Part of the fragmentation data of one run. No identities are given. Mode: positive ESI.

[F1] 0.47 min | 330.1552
73.027|1380
92.035|580
103.005|288
164.897|253
171.065|1059
185.966|9755
203.230|1348
207.134|882
213.019|554
227.251|1612
236.820|947
258.086|1240
267.310|1625
268.257|911
269.929|2846
270.769|493
272.114|1267
284.341|817
285.329|1782
286.910|610
288.210|1147
288.864|537
293.811|3315
295.264|3130
311.365|5170
312.389|9999
313.301|4311
314.000|1277

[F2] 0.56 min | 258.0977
72.106|139
136.073|360
142.137|632
143.175|216
170.126|863
171.203|612
173.176|143
184.080|2112
186.089|573
198.163|832
200.205|1031
212.179|705
214.198|378
216.000|1590
216.987|1656
221.229|276
229.272|350
232.878|438
235.891|139
239.174|1098
240.248|9999
241.227|3464

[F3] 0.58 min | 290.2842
114.141|1930
134.125|1365
160.103|750
189.204|2340
202.087|9999
204.994|765
217.185|973
218.243|1262
229.190|511
230.157|1924
244.194|3156
245.110|1083
249.012|951
255.273|1584
262.187|2220
262.949|637
267.088|1426

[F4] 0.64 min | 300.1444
76.021|235
93.028|122
95.107|212
123.120|179
143.191|175
158.183|355
162.122|353
172.157|226
226.097|470
232.108|564
240.305|532
240.988|369
242.025|529
244.211|277
256.201|2046
258.272|1006
258.907|202
264.236|1063
268.281|1042
269.207|343
276.977|343
282.318|9999
283.257|2544
283.940|353
291.823|660

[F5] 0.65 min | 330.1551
145.105|809
186.058|1405
258.098|144
330.156|9999

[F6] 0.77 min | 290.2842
114.057|252
116.125|430
137.053|312
163.186|430
184.224|574
197.101|218
202.085|9999
204.212|884
206.059|874
218.155|155
220.124|453
228.234|878
230.859|554
232.195|232
237.206|1116
242.300|219
246.074|427
247.217|334
248.059|222
248.958|311
249.974|659
255.249|1422
266.906|679
272.047|2761
273.207|3193

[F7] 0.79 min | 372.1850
102.105|798
128.956|621
159.156|807
186.039|1378
187.169|1304
204.150|752
205.970|685
240.294|551
242.239|1595
259.088|876
260.115|1732
263.075|770
269.305|687
282.189|682
285.243|1557
298.286|668
311.994|554
313.148|901
314.066|725
315.037|590
316.279|604
335.971|2245
337.305|906
349.031|823
353.412|919
354.288|9999
355.206|8539
355.977|1423

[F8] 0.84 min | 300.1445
57.083|138
86.103|147
103.046|127
106.073|338
123.092|201
142.171|147
164.119|339
198.014|480
213.155|141
216.262|241
238.228|159
239.244|468
240.236|416
242.266|469
258.037|230
259.115|512
263.250|383
268.179|1084
270.309|207
277.079|162
281.092|347
282.295|9999
283.288|1061
286.733|173

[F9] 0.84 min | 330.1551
145.105|863
186.058|1449
258.098|177
330.156|9999

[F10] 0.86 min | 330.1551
88.095|746
97.102|730
103.026|833
153.111|657
186.031|9999
187.170|1426
201.216|566
213.087|503
234.135|578
243.023|1175
248.859|475
254.067|1272
268.315|640
269.244|1249
270.133|1312
270.915|2993
272.149|2295
273.175|798
274.179|1632
284.294|742
288.214|1431
288.883|2317
294.064|2181
295.271|1806
299.190|558
311.339|942
312.238|5737
313.176|6039

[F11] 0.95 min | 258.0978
81.104|1180
104.088|1478
114.094|2018
129.123|1761
140.914|662
172.112|856
184.075|865
186.184|6396
195.106|1814
198.096|3154
198.986|3154
221.174|1736
223.255|2385
226.263|9525
229.235|9999
230.136|8949
231.283|4350
235.088|3154
241.253|9257

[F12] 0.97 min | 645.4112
255.148|1551
275.963|677
287.286|1151
327.907|807
403.848|657
478.926|1209
491.041|676
496.729|839
513.981|3464
515.038|902
517.922|782
521.788|961
528.503|2934
533.879|1705
551.128|2298
552.609|3730
569.489|980
585.377|1148
587.165|1959
588.448|782
601.095|1126
609.477|1310
610.811|1036
619.972|848
627.467|7646
628.522|9999
634.544|1294
636.593|828

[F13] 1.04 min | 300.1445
93.097|384
106.110|688
109.060|315
114.079|178
162.198|364
200.088|144
212.197|224
226.191|252
230.178|390
240.027|343
241.964|490
247.188|591
254.283|210
255.285|962
256.137|123
258.228|577
259.017|435
263.077|168
263.948|151
268.281|1005
268.885|133
273.286|1081
277.101|114
281.250|218
282.284|9999
283.203|2368

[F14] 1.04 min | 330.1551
145.105|844
186.058|1416
258.098|165
330.156|9999

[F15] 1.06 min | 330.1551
73.070|596
83.078|580
118.143|994
145.123|3300
146.156|1159
160.999|400
173.096|430
186.119|6059
187.119|397
191.168|458
198.943|565
201.026|454
213.165|332
228.166|366
258.080|1121
262.186|465
267.118|1009
270.877|986
272.146|695
284.115|1222
285.300|1499
286.024|485
294.211|1261
295.260|643
308.978|963
311.311|2225
312.318|9999
313.293|4663

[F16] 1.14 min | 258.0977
90.122|461
109.064|179
143.184|592
184.119|635
198.176|1151
199.937|530
201.131|492
211.968|198
214.029|359
214.937|497
216.228|833
217.077|1091
220.108|335
222.190|215
226.261|1499
231.133|437
240.158|9999
241.037|1832

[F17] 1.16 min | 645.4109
287.286|1933
403.031|880
404.249|1205
408.384|1045
432.226|1876
437.076|2348
443.454|1317
446.685|2344
477.845|2413
498.190|1501
502.945|1878
506.454|1870
527.201|969
534.875|3105
539.375|667
547.603|857
553.638|649
567.984|2328
572.063|655
587.162|956
601.696|795
609.344|790
610.443|947
626.589|794
627.569|9999
628.572|7524
633.030|1881
636.515|1229

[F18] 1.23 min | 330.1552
145.105|831
186.058|1367
258.098|159
330.156|9999

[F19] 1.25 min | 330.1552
163.184|779
186.163|9999
187.241|543
192.938|285
203.043|313
214.224|625
219.236|386
227.196|292
252.036|412
253.004|522
254.068|1321
258.209|1185
263.180|1008
265.302|270
269.991|1579
271.000|989
272.101|1706
283.237|543
284.235|2287
285.023|591
286.204|1038
288.858|1344
291.933|422
293.986|4314
295.192|276
300.184|832
307.195|235
313.339|2397

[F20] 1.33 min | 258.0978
82.996|130
86.063|123
142.150|587
161.061|230
169.179|339
170.079|1203
171.194|590
172.122|492
175.072|190
179.193|259
184.164|803
190.002|567
197.003|391
198.021|523
199.066|826
214.177|835
214.915|239
216.184|211
216.925|1103
219.995|188
222.246|188
223.242|189
226.092|394
229.281|492
232.003|356
239.264|606
240.139|9999
241.228|3073

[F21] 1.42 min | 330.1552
145.105|830
186.058|1395
258.098|167
330.156|9999

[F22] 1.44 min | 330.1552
71.065|1028
79.004|842
101.092|738
105.916|1803
145.178|4863
186.121|9999
198.169|707
207.069|906
210.082|1240
224.273|1595
228.241|839
252.105|1406
254.116|1610
259.233|1163
270.208|4775
271.103|2549
272.208|3215
273.291|1653
287.755|738
288.360|1182
292.056|1059
294.050|6225
295.093|3281
298.253|756
301.313|1252
305.272|1057
307.016|1088
313.245|8212

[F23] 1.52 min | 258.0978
59.058|763
69.096|367
71.067|448
106.103|1111
107.123|1251
109.063|353
142.135|919
144.166|1445
155.199|369
184.102|1993
186.147|458
195.224|516
198.141|557
200.062|402
211.035|289
214.160|526
216.167|657
216.951|213
222.041|811
223.271|426
226.229|2345
230.236|694
232.273|162
233.958|500
235.011|160
239.249|168
240.176|9999
241.207|3071

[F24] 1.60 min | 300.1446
72.039|280
106.060|620
172.199|164
199.116|216
208.230|224
212.201|299
213.170|597
214.926|173
226.194|480
240.073|1054
240.804|171
255.165|418
255.867|147
281.319|627
282.321|9999
283.339|1981

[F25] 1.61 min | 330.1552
145.105|842
186.058|1440
258.098|157
330.156|9999

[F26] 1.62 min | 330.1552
73.077|1534
76.025|1095
81.081|414
97.124|1276
145.132|3222
168.166|1091
177.839|561
186.060|6122
187.108|2259
219.261|892
229.284|930
240.189|825
241.252|1175
249.014|535
252.095|1332
258.193|984
259.265|831
270.212|4397
270.961|1616
271.973|510
284.347|511
288.985|2571
289.773|1168
294.034|2047
302.261|1060
311.258|3205
312.362|9999
313.303|4108

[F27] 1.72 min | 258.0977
81.099|278
88.028|120
97.126|289
104.053|172
113.015|685
156.178|142
170.139|1344
172.199|635
182.106|191
183.790|1288
197.036|182
198.136|1082
214.274|960
222.199|1044
223.176|830
231.052|641
234.128|407
240.245|9999
241.153|1760

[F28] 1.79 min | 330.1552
145.105|897
186.058|1420
258.098|154
330.156|9999

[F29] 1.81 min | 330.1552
107.048|881
145.172|1235
149.049|1011
173.226|1730
175.022|1343
186.026|9999
187.144|1385
198.118|2208
215.108|1108
228.779|747
238.258|1759
242.775|1555
249.266|1362
253.191|757
254.111|959
258.188|723
269.076|1899
270.075|4758
271.164|1586
288.251|691
289.170|1144
289.883|765
293.995|4309
295.247|1886
302.266|697
306.743|726
312.361|9550
314.249|2003

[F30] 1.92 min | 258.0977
102.128|306
105.018|266
140.003|182
143.170|150
156.103|473
156.836|316
158.058|334
159.830|210
165.975|184
168.192|402
170.162|1112
171.146|617
182.187|145
184.132|612
186.039|121
190.106|352
194.242|131
202.245|893
214.198|337
215.870|1167
217.120|556
217.914|370
222.032|130
222.989|305
229.216|385
235.076|474
238.944|257
240.246|9999

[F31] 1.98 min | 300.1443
78.085|172
81.075|138
103.875|208
106.090|240
116.083|265
141.055|312
156.136|276
184.032|492
186.072|190
199.012|394
211.233|379
212.242|218
213.130|1739
226.127|1310
240.245|695
241.151|406
242.172|201
243.019|778
243.845|406
254.217|1372
255.173|635
259.036|331
262.009|325
265.185|218
273.257|1204
282.231|9999
283.207|2026
290.321|672

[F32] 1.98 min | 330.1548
145.105|818
186.058|1420
258.098|154
330.156|9999

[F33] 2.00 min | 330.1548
102.109|931
145.141|3337
169.059|499
185.996|9999
186.833|2212
203.091|566
210.118|927
233.180|487
237.231|1919
238.298|1009
243.271|2015
245.207|518
246.111|710
254.262|1017
255.270|457
269.845|1964
271.065|2198
272.720|2409
284.292|1097
285.329|1187
288.910|1523
294.092|1400
295.192|1410
300.272|568
312.288|6908
313.215|3369
314.103|653
320.092|614

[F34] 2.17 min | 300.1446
80.034|571
80.949|357
106.095|210
108.090|602
168.034|135
169.198|229
172.187|220
197.109|417
199.997|403
226.227|137
236.921|348
240.194|337
241.226|390
241.945|188
253.177|414
265.329|289
270.197|124
272.269|261
282.310|9999
283.348|4074
284.263|240

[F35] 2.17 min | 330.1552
145.105|892
186.059|1416
258.098|140
330.156|9999

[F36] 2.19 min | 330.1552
78.067|946
103.102|764
106.082|484
145.106|1404
148.147|457
158.947|232
162.208|621
170.099|760
174.935|425
185.203|410
186.121|9999
217.100|282
227.177|917
240.181|1505
257.130|246
258.325|300
259.051|527
270.210|1468
270.863|752
284.318|1103
287.990|1734
288.885|637
294.106|2859
295.220|739
306.921|354
311.312|1482
312.341|8066
313.288|1883

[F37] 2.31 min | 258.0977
81.072|120
122.025|263
171.149|367
184.117|246
187.226|138
195.171|179
198.050|1158
199.119|433
213.074|170
214.138|761
217.088|794
223.202|406
229.028|293
230.223|1130
235.286|931
238.147|227
240.193|9999
241.155|2724

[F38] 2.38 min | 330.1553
145.105|940
186.058|1473
258.098|185
330.156|9999

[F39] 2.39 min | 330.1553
73.027|611
133.024|300
146.076|317
175.120|722
186.151|3523
200.181|383
210.113|2185
214.230|471
217.266|539
228.186|313
236.028|303
238.294|424
252.191|434
263.210|2719
268.292|463
270.167|1382
272.307|616
284.775|944
288.242|710
289.094|369
293.332|778
294.139|729
295.018|365
298.251|1730
302.694|400
311.313|3567
312.214|9999
313.333|1930

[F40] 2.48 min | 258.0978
87.062|213
93.059|197
104.061|6157
106.111|392
143.020|134
144.177|155
166.974|159
168.185|174
170.141|727
171.120|555
176.122|294
178.186|221
184.146|630
185.153|1485
195.079|344
197.070|277
198.152|306
200.131|929
214.112|233
216.216|444
222.109|211
223.147|951
226.219|470
230.271|895
239.227|608
240.231|9999
241.180|2098
242.143|277

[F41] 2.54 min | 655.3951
90.898|1803
124.080|2947
128.954|9999
133.008|1890
133.086|5820
148.048|1875
162.950|2040
165.125|1899
184.230|1797
211.061|2147
300.827|1928
321.298|1959
364.443|1989
606.553|2060
652.294|1988

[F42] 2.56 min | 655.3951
350.354|1043
359.290|863
364.209|1442
377.411|1600
384.708|1778
411.943|811
423.336|1105
446.214|2180
449.043|2491
485.956|1371
491.084|7070
515.002|3567
522.393|2773
538.966|853
555.995|4255
572.359|1371
573.250|9999
591.050|2218
597.138|2922
611.015|1688
613.161|756
622.988|1516
634.641|998
637.516|3037
638.475|2898
640.227|1931
642.681|782
644.142|2157

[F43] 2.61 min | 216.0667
85.056|5995
111.058|2834
127.874|9999
142.044|630
153.976|1916
156.197|255
157.020|4323
157.894|438
172.003|254
175.075|1745
185.162|428
198.120|3693
199.117|2785

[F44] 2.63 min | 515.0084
104.992|2964
128.954|351
186.996|9999
268.999|4470

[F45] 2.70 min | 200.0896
88.068|6508
123.024|2607
139.071|1694
140.031|512
143.069|6230
154.143|1258
157.916|2274
159.010|3073
164.117|1115
181.234|3205
182.221|9999

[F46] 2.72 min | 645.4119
396.980|154
400.171|158
418.472|335
466.288|516
469.653|305
474.419|277
480.976|2829
482.094|304
484.930|582
489.653|244
493.098|304
516.527|536
540.770|180
555.776|538
559.205|215
561.512|458
562.983|9999
564.096|1260
569.130|245
584.933|428
602.043|248
615.325|338
619.471|164
627.099|315
627.716|607
628.642|805
636.501|277
638.798|208

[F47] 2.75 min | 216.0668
58.039|254
110.024|184
111.014|4267
128.006|9999
143.006|379
154.037|1955
157.086|671
198.060|818

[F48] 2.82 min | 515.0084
104.992|2959
128.954|304
186.996|9999
268.999|4397

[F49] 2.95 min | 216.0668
84.866|618
104.070|606
113.096|198
116.068|406
128.043|3293
141.909|388
142.860|571
154.001|1505
156.195|2063
158.181|2075
175.055|2986
184.137|234
198.132|9999
199.067|358

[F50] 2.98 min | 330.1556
145.105|826
186.058|1454
258.098|144
330.156|9999

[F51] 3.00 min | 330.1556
102.934|394
104.895|275
142.055|484
145.181|596
174.950|256
186.140|2023
211.240|394
214.020|265
214.828|438
228.247|486
248.180|304
249.149|276
255.291|449
256.256|282
258.267|693
268.310|1141
269.188|322
272.166|470
272.935|751
288.726|485
294.181|301
298.325|457
301.735|279
311.292|1775
312.307|9999
313.313|1581
314.300|286
321.205|371

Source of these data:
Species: Homo sapiens
Mass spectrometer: LTQ Orbitrap Velos
Study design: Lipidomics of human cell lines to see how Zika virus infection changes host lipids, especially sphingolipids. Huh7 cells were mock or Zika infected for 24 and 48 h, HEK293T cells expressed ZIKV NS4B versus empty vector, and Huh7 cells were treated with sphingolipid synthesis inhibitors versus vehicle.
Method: positive ion mode lipidomics, LC-MS/MS
Strain: Huh7 cell line
Material: cultured cells (lipid extract)
Time: 72 h
Dose: 30 uM
Dataset: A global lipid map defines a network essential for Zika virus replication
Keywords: lipidomics, Zika virus
